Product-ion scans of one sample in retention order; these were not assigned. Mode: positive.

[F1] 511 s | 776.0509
81.0307 35
117.0900 100
118.0937 11
175.1338 36
185.0745 9
215.1464 23
234.8971 9
235.1630 8
253.1916 7
273.1861 34
291.2188 16
299.7325 8
331.2280 7
337.1042 18
349.2638 10
389.2469 11
429.2806 15
447.3001 9
496.8386 7
661.4857 9
698.4797 7
761.0084 10

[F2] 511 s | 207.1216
83.0584 5
105.0440 2
124.0824 6
125.0807 3
148.0863 26
149.0914 4
150.0642 2
165.1129 67
166.0983 34
197.0187 3
207.1238 100

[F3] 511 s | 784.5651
81.0299 11
99.0780 24
105.0944 14
117.0925 67
175.1329 12
184.0763 19
204.1550 12
233.1760 21
337.1034 20
365.1305 14
386.7823 16
445.2350 18
465.3574 12
604.3951 12
619.4136 18
713.0500 11
725.0878 12
745.1711 12
781.5659 12
782.1039 16
782.6229 14
784.5624 100

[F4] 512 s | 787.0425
81.0299 2
87.0433 4
117.0891 8
131.0681 2
175.1321 5
186.1273 4
215.1441 4
233.1710 4
291.2080 2
313.1989 1
337.0985 4
338.1038 1
402.9183 2
504.6779 2
767.4641 1
776.5645 2
784.0690 16
784.2115 2
784.5670 23
785.0729 17
785.5172 5
787.0422 100

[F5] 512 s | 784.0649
117.0931 51
175.1323 37
184.0708 23
186.1252 18
215.1467 24
216.1444 8
233.1706 13
271.2020 10
273.1856 14
302.7133 8
313.1912 14
360.7665 13
366.1373 12
401.2688 10
424.9590 8
429.2898 9
556.5881 8
561.3572 11
622.8022 8
775.5578 16
781.5375 8
784.0599 100

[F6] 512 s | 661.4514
87.0303 4
99.0769 7
117.0956 6
131.0378 4
157.1184 6
186.0839 4
200.1221 5
235.1695 3
264.1860 10
293.1969 5
331.2494 4
337.1035 10
344.1156 4
353.2438 5
410.2791 4
532.3453 5
545.3694 5
552.3612 4
594.8417 4
653.2448 6
659.4711 13
661.4512 100

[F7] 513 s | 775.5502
81.0315 34
115.0753 15
117.0902 100
132.0432 9
168.1707 11
175.1328 64
186.1255 45
215.1444 43
233.1770 45
234.1561 11
234.1801 19
244.1604 19
273.1898 14
291.2165 27
302.2072 14
313.2029 9
349.2601 15
361.2446 13
389.2517 14
426.2917 10
621.4174 11
761.5237 10

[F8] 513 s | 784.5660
117.0902 65
172.9855 12
175.1316 26
176.1353 12
184.0718 27
186.1223 52
233.1748 31
244.1645 21
311.2217 16
337.0806 13
337.1094 16
465.2881 17
505.3368 14
532.9832 14
679.4720 16
698.4582 19
725.1406 14
779.4915 14
781.3564 16
781.5963 15
782.5991 25
784.5720 100

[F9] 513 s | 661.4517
87.0422 5
137.1003 3
145.0848 3
157.1188 9
164.9381 3
215.1627 5
293.1714 5
308.2020 5
313.2019 4
322.2344 3
337.1053 4
439.1989 3
447.2834 5
506.3510 4
552.3129 4
590.9983 4
608.2548 4
640.4230 5
655.1260 3
658.9789 9
659.4779 11
661.4499 100

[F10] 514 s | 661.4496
81.0309 6
157.1247 7
166.1286 4
189.1118 5
206.1400 13
233.1613 4
264.1830 13
279.1781 4
280.9956 4
311.2899 5
331.1859 4
366.1402 4
399.1585 5
408.9492 4
547.9821 4
622.4191 4
650.4159 4
658.5074 5
658.9733 11
659.1907 4
659.4769 11
661.4493 100

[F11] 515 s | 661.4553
81.0322 5
87.0462 5
99.0799 5
101.0917 6
117.0929 10
142.9493 5
175.1355 10
200.1178 6
206.1372 8
235.1543 6
264.1819 5
309.2765 5
351.2184 6
383.1304 6
467.8217 7
551.3303 9
607.3939 6
619.4042 5
658.5499 6
658.9729 5
659.4717 8
661.4526 100

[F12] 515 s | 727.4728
87.0438 19
99.0792 4
101.0952 6
108.0853 7
115.0767 3
117.0904 17
137.1052 5
157.1209 6
166.1253 4
175.1328 6
195.1472 4
200.1218 2
229.1479 4
233.1741 6
264.1813 2
291.2179 2
331.2254 2
447.2878 2
724.9957 27
725.1490 2
725.4989 28
727.4755 100

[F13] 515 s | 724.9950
81.0314 9
87.0424 96
99.0816 31
101.0974 13
108.0856 20
115.0765 29
117.0895 56
137.1041 20
157.1204 20
159.1368 9
166.1278 18
175.1326 48
200.1284 8
203.1283 12
229.1458 9
233.1747 19
271.2077 8
291.2183 11
337.1096 11
475.2846 9
722.5067 8
724.9941 100

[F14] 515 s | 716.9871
87.0431 100
117.0918 28
126.9779 8
145.0820 15
157.1431 6
161.0237 8
166.0654 6
175.1320 11
200.1237 35
203.1293 17
229.1428 31
233.1744 24
258.1631 12
287.1806 9
320.2083 8
337.1108 7
345.2411 6
417.2744 6
475.2877 6
592.3816 8
608.6161 6
713.9675 9

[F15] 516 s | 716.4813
81.0304 7
87.0443 100
117.0921 11
121.0230 6
145.0872 5
157.1221 6
175.1303 11
200.1201 13
203.1289 26
214.1448 5
229.1368 6
261.1404 5
261.7050 5
273.1970 5
314.2386 5
319.1996 6
332.2974 7
334.2344 5
387.2460 5
562.3109 6
646.9673 6
713.5637 5

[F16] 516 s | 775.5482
81.0299 43
87.0463 18
115.0728 18
117.0898 100
173.1161 15
175.1346 64
176.1304 14
186.1242 33
215.1375 16
233.1723 32
244.1665 50
291.2191 14
302.2094 13
302.7081 13
330.2183 16
337.1044 18
360.2557 11
389.2532 26
407.3001 12
496.8173 11
738.1752 12
772.0248 18

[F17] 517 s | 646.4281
81.0311 12
86.9940 5
99.0781 9
115.0731 7
117.0911 10
184.8931 5
190.9086 5
217.0433 5
240.1642 5
260.8664 5
277.0348 5
293.2075 5
313.2950 6
335.3354 6
337.1046 100
338.1036 6
365.1318 6
415.2646 5
643.6334 9
643.9549 14
644.4536 14
646.4260 93

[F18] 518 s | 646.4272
81.0298 5
101.0714 3
108.0826 3
115.0800 6
146.1092 3
157.1222 3
160.9908 3
206.1439 4
253.1328 3
264.1669 3
284.8117 3
337.1038 79
338.1093 6
518.4426 3
623.4144 4
623.9202 5
631.8032 3
643.6339 4
643.6675 4
643.9523 10
644.4531 27
646.4288 100

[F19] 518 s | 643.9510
99.0790 14
115.0722 16
157.1232 49
175.1266 16
177.1156 18
233.1989 20
264.1755 15
270.7097 19
280.8399 14
287.8734 14
336.3356 13
337.1017 39
338.1100 17
370.2435 17
477.4428 17
618.3946 16
640.4133 76
640.9065 67
641.4053 25
641.4399 18
642.4502 21
643.9548 100

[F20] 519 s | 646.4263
99.0803 16
108.0852 10
117.0916 8
157.1194 10
177.1117 5
202.9010 5
206.1390 19
261.1750 5
264.1821 14
293.1266 5
333.2058 5
337.1038 76
338.1161 14
506.3063 6
565.1406 5
623.9130 7
643.6315 5
643.8868 7
643.9599 22
644.3289 5
644.4564 15
646.4266 100

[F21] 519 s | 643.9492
87.0426 20
99.0797 18
101.0948 11
157.1236 34
175.1351 11
215.1727 13
218.1490 12
233.1869 11
293.1919 13
308.2907 21
336.3433 11
365.1238 24
411.2626 11
429.2836 16
465.4811 14
486.3258 11
617.8946 19
640.4040 77
640.9182 100
641.4074 27
642.4147 33
643.9485 80

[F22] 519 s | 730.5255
81.0308 7
99.0798 11
101.0937 6
108.0852 25
115.0740 21
117.0894 34
137.1034 9
157.1222 13
166.1278 19
175.1334 16
215.1490 9
233.1749 18
337.1054 9
447.2885 13
541.4053 6
621.4272 6
622.4227 6
679.4467 13
727.4705 100
727.9742 77
728.4755 56
728.9899 25

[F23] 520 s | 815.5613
87.0429 15
117.0900 25
175.1303 11
233.1762 11
273.1928 5
285.2073 5
305.8841 7
306.2054 5
331.2303 5
337.1076 9
380.7628 5
409.2543 5
438.2887 5
467.3099 14
496.8284 10
554.8645 6
583.3928 5
737.4966 6
738.5125 5
813.0866 22
813.5777 30
815.5630 100

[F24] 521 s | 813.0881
117.0888 57
157.1244 22
175.1347 43
233.1715 48
273.1860 23
337.1070 92
343.2540 26
380.2419 22
409.2730 28
438.2974 31
441.2874 27
496.3292 36
505.3217 29
525.3488 27
543.3907 25
563.3799 23
584.3979 30
679.4524 27
727.9899 30
737.4976 25
805.0829 26
813.0862 100

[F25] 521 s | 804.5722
81.0309 14
99.0819 41
101.0958 15
108.0872 18
117.0907 100
157.1247 14
166.1286 12
175.1330 44
215.1548 22
231.1600 13
233.1756 28
244.1639 27
291.2363 11
302.2117 15
358.2622 10
455.2737 10
630.4687 13
680.4730 13
745.5074 12
745.8494 21
795.5398 11
802.8769 10

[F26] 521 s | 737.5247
99.0819 63
101.0946 41
117.0905 100
175.1318 38
186.1255 53
233.1711 40
267.1715 44
305.8713 36
306.2007 42
331.2141 77
380.2447 42
380.7444 36
389.2489 49
409.2638 57
438.2861 64
447.2973 43
496.3353 42
505.3426 46
525.3532 55
554.3666 60
563.3672 45
735.4500 91

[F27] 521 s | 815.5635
99.0800 4
101.0926 3
115.0732 4
117.0911 6
157.1208 3
175.1333 7
215.1484 5
233.1738 5
302.2086 4
313.1997 3
337.1122 4
365.1404 3
383.2617 3
438.2881 3
467.3120 3
496.3337 3
737.4968 4
795.5443 7
812.0544 3
813.0884 14
813.5891 22
815.5621 100

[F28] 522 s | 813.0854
99.0812 35
117.0883 34
175.1323 17
233.1736 13
256.1598 15
273.1909 19
331.2079 15
337.0935 24
338.1147 14
351.0316 14
389.2456 16
467.3025 20
496.3367 15
554.8810 15
621.4150 14
679.4697 26
727.4596 14
737.4955 14
804.5607 14
810.0242 14
811.1025 17
813.0833 100

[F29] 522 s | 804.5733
81.0308 15
87.0451 17
101.0952 25
117.0904 100
175.1331 51
186.1273 32
215.1424 38
233.1765 76
255.1546 24
313.1921 23
319.7469 13
349.2611 33
389.2527 31
447.3091 29
505.3391 21
561.3586 15
621.4068 30
744.8481 25
745.1705 15
745.5237 23
801.9795 14
804.5770 15

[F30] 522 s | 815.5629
81.0327 2
115.0759 2
117.0919 6
175.1304 4
215.1446 2
233.1747 5
291.2217 2
302.1998 2
325.2200 2
331.2101 2
337.1007 3
380.2467 2
496.3440 2
505.3380 2
804.5588 2
805.0641 2
812.1022 2
812.5794 2
813.0179 2
813.0874 16
813.5870 13
815.5599 100

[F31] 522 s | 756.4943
87.0436 18
117.0932 6
173.1171 3
200.1212 3
233.1735 6
255.1553 3
337.1071 16
338.1033 6
344.9114 3
365.1456 4
394.3035 3
475.3015 3
733.5114 4
733.9956 6
734.4871 5
734.9961 3
735.4893 3
753.3050 3
754.0151 25
754.4490 3
754.5164 34
756.4952 100

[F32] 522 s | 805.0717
81.0330 11
99.0773 11
108.0866 12
115.0743 12
117.0894 100
175.1334 29
176.1347 8
186.1231 28
215.1469 29
233.1730 39
234.1805 8
244.1675 18
255.1593 8
273.1840 12
291.2123 9
302.2010 9
337.1092 9
389.2482 10
505.3429 8
545.3640 11
745.1650 18
745.8422 10

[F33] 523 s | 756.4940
81.0309 7
87.0435 24
175.1308 2
200.1238 3
203.1277 4
229.1408 3
233.1767 4
258.1702 5
287.1815 3
319.2133 2
337.1046 10
338.1047 4
359.2018 3
365.1312 2
545.3616 2
704.9753 4
733.4946 7
733.9908 2
754.0220 35
754.1699 2
754.5181 39
756.4954 100

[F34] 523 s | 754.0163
87.0438 79
117.0906 17
175.1325 13
186.1268 10
229.1444 11
287.1848 16
313.2046 12
337.1116 32
338.1077 10
341.1920 11
417.2494 13
447.2935 9
679.4617 10
704.4644 9
733.4916 22
733.9912 16
734.4963 13
750.5094 19
751.4855 15
751.5383 27
752.0464 22
754.0174 100

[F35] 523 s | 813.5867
99.0790 21
117.0913 58
175.1328 55
176.1406 19
215.1440 18
233.1784 64
244.1638 34
270.7132 21
337.1072 29
360.2458 19
389.2501 40
409.7866 17
438.2912 17
496.3324 22
505.3432 16
525.3608 26
545.3747 24
679.4666 30
737.4958 29
811.1094 17
811.6287 18
813.5909 100

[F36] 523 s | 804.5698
81.0325 7
87.0423 18
99.0805 8
117.0908 100
118.0939 12
157.1208 11
175.1112 8
175.1344 59
176.1356 9
186.1260 20
195.1462 9
215.1420 15
233.1766 22
234.1858 7
244.1674 15
273.1841 12
292.2219 9
337.1036 9
545.3671 7
744.8604 10
745.1818 9
804.5602 9

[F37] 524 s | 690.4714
81.0344 9
86.9981 5
87.0453 22
99.0811 11
157.1193 6
173.1181 6
177.1177 4
178.9866 4
215.1461 4
235.1656 5
293.2132 5
321.2419 4
322.7270 5
337.1074 16
586.4043 4
601.4236 5
643.4543 6
679.4849 5
686.7901 6
687.9941 14
688.4888 13
690.4749 100

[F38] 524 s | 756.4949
81.0298 2
87.0437 16
99.0786 1
117.0919 3
175.1322 2
203.1281 5
206.1357 1
229.1426 2
233.1737 2
234.1809 1
292.2239 1
337.0683 2
337.1069 4
733.4949 5
734.0028 3
734.4911 3
753.0414 1
754.0178 31
754.1459 2
754.5176 40
754.8553 2
756.4923 100

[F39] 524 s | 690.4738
157.1223 4
190.8729 4
190.9021 6
208.9755 4
233.1761 4
235.1592 3
264.1769 4
291.2131 4
337.1272 3
365.7961 3
366.1959 3
514.6261 4
516.8456 3
574.9670 4
673.1409 3
675.9945 3
686.8181 7
686.9877 3
687.4913 5
687.9909 5
688.4875 6
690.4723 100

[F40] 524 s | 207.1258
84.0462 3
124.0849 11
125.0676 3
147.0879 2
147.8161 2
148.0843 12
149.0931 5
150.0662 2
153.9793 2
164.9963 3
165.0742 2
165.1139 64
166.0962 10
166.1171 12
167.0975 2
189.1079 2
207.1245 100

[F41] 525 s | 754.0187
81.0307 8
87.0433 34
101.0954 6
117.0882 6
145.0841 4
159.1393 4
175.1314 5
203.1311 7
229.1385 15
233.1767 5
258.1615 9
337.1056 14
345.2288 4
365.1334 4
371.2422 5
733.4814 7
733.9979 7
734.5029 6
734.9971 4
751.5430 15
752.0334 9
754.0190 100

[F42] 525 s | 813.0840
101.0974 12
117.0915 31
157.1249 9
175.1320 16
184.0704 10
186.1218 11
215.1447 26
233.1752 31
244.1678 20
313.2028 13
337.1035 26
371.2295 12
389.2520 9
419.8053 8
466.3121 9
505.3348 11
563.3790 8
670.9583 8
737.4973 9
795.5435 15
811.1002 16
813.0844 100

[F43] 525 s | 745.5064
87.0428 24
117.0926 9
145.0849 6
175.1320 9
200.1223 8
229.1431 6
233.1696 7
291.2214 8
325.2127 6
371.2394 6
467.3087 14
505.3378 7
525.3517 6
554.8715 6
679.4633 7
737.5004 10
738.1885 6
738.5087 7
743.1973 12
743.5332 26
743.8639 20
745.5164 100

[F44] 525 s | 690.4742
81.0317 4
87.0458 9
99.0792 6
100.0443 4
157.1192 10
200.1240 8
215.1543 3
229.2486 3
235.1676 7
258.1659 4
264.0283 4
337.1031 5
352.2365 4
358.8254 4
371.2348 3
433.2560 3
643.4429 8
680.5092 4
687.0624 3
687.9882 28
688.5175 7
690.4725 100

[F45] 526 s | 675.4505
81.0201 3
87.0430 9
117.0930 3
157.1206 8
204.1476 3
215.1646 5
233.1389 3
233.1691 4
283.2572 3
284.8239 3
336.8254 3
337.0553 3
337.1044 56
338.1069 14
365.1351 100
366.1380 14
488.3422 4
631.4087 4
672.4769 5
672.9720 11
673.4812 10
675.4494 46

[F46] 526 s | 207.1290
83.0590 4
124.0841 21
125.0784 4
128.1334 8
148.0869 88
149.0829 4
165.1129 100
166.0986 49
168.1635 7

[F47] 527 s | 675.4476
81.0303 5
99.0821 11
115.0761 4
157.1213 15
175.1332 3
177.1151 5
233.1748 4
235.1628 5
258.1165 3
337.1046 50
338.1093 3
365.1354 100
365.7455 3
366.1377 12
487.3276 3
623.4311 3
652.9530 3
653.9514 3
668.1274 3
672.9706 20
673.4696 21
675.4479 98

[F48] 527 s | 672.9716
99.0801 44
106.0274 14
117.0900 15
150.0679 14
157.1197 39
206.1416 25
235.1625 26
264.1865 14
291.0614 16
293.2040 24
337.1070 25
365.1465 26
526.0862 17
554.8890 16
631.4072 21
669.4263 81
669.9312 41
670.4407 31
670.7670 21
670.9617 22
671.3956 18
672.9728 100

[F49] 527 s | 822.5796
115.0744 10
117.0875 7
159.1324 13
190.9009 8
195.1589 7
215.1500 9
331.2148 10
337.1035 11
380.2411 10
421.9446 9
438.2839 9
554.3782 17
583.4083 7
612.9423 10
679.4763 12
795.5383 7
814.8773 7
816.8504 10
817.9161 10
820.5793 10
820.9423 22
822.5697 100

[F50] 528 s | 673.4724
137.1096 12
157.1230 41
185.1203 21
215.1632 21
235.1614 17
251.1894 12
273.1702 12
293.6917 12
337.1062 52
340.8707 12
353.2301 17
365.1342 56
366.1175 12
595.3965 22
623.8613 12
669.4252 13
669.9249 42
670.4418 43
670.4940 32
670.9620 15
671.5197 15
673.4708 100

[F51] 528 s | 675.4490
81.0340 4
99.0818 8
137.1138 3
157.1224 11
215.1519 3
233.1748 3
235.1599 6
264.1898 7
322.2230 4
337.1052 55
338.0971 3
338.1197 4
365.1338 100
366.1407 10
507.3993 3
587.8066 3
631.3980 3
672.4588 4
672.9661 20
673.2334 3
673.4713 25
675.4478 83

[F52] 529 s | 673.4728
115.0763 20
117.0945 33
157.1238 46
208.0386 20
210.0856 21
215.1674 31
228.8186 22
283.2646 23
311.2393 23
337.1123 79
342.7731 24
364.1953 21
365.0448 23
365.1341 64
458.8179 20
505.3304 30
509.0396 23
517.5262 26
669.9365 100
670.4454 91
670.9764 47
671.4408 58

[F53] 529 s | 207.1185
83.0603 25
84.0319 5
124.0857 13
125.0670 6
148.0873 36
149.0900 9
163.1375 2
165.1127 100
166.0974 20
166.1195 7
167.1017 3
200.8131 4

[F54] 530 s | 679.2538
117.0860 3
207.1192 2
337.1048 47
338.1119 9
365.0502 3
365.0852 5
365.1349 100
366.1388 25
367.1417 2
495.2658 2
675.3969 3
675.4503 13
675.9511 19
676.4543 18
676.9456 6
677.4077 10

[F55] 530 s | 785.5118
87.0430 16
117.0903 17
145.0866 5
157.0992 5
162.9150 5
184.0732 6
214.1364 6
358.3084 5
358.7107 6
364.9759 5
365.1413 12
501.5191 6
527.2778 5
545.3636 5
762.5010 10
782.5366 8
783.0245 13
783.0566 16
783.1793 10
783.4979 10
783.5447 14
785.5173 100

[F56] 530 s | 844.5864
89.0412 11
117.0906 13
186.1204 9
216.9226 7
244.1644 8
259.1673 9
337.0667 11
337.1061 32
365.1333 68
366.1248 11
563.3730 8
606.4055 8
743.6466 8
756.5013 21
756.9954 12
840.8946 17
841.0871 10
841.2531 7
841.5951 21
841.8987 8
842.6021 18
844.5764 100

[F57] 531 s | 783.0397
81.0321 11
87.0428 27
184.0684 11
203.1174 15
204.1527 10
233.1746 11
258.1702 13
272.1751 8
280.3099 10
337.1086 12
337.2419 8
365.1279 10
563.3303 8
621.4093 9
698.9553 10
762.4979 13
763.5262 21
763.8262 12
779.5270 13
780.5560 12
780.9055 10
783.0363 100

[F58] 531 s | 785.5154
87.0428 13
117.0895 4
145.0857 2
157.1221 3
203.1279 3
204.1312 3
229.1377 3
233.1781 3
248.1727 2
337.1077 3
365.1264 2
366.2688 2
445.2349 4
698.9594 3
763.0158 4
763.4973 2
764.5275 2
777.3788 2
781.4150 2
783.0302 26
783.5383 19
785.5168 100

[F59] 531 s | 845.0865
87.0420 7
101.0946 9
215.1521 4
273.1786 5
335.2520 5
337.1019 8
338.1025 5
365.1470 13
366.1361 11
621.4286 5
757.5114 4
822.9144 5
841.2437 5
841.5838 10
841.8947 10
842.1019 19
842.2469 8
842.6168 16
843.0178 5
843.0844 5
843.1294 5
845.0875 100

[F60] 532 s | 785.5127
81.0304 2
87.0428 10
88.0482 2
115.0719 2
117.0939 2
159.1387 1
200.1203 2
203.1293 3
215.1538 1
316.2064 2
337.0999 2
533.3262 1
711.0007 1
733.4880 1
762.5125 5
763.0073 4
763.5079 3
764.0208 1
782.8622 2
783.0416 28
783.5404 33
785.5139 100

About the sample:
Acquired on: maXis
Run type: blank
Project: Danone fermentation study
Accession: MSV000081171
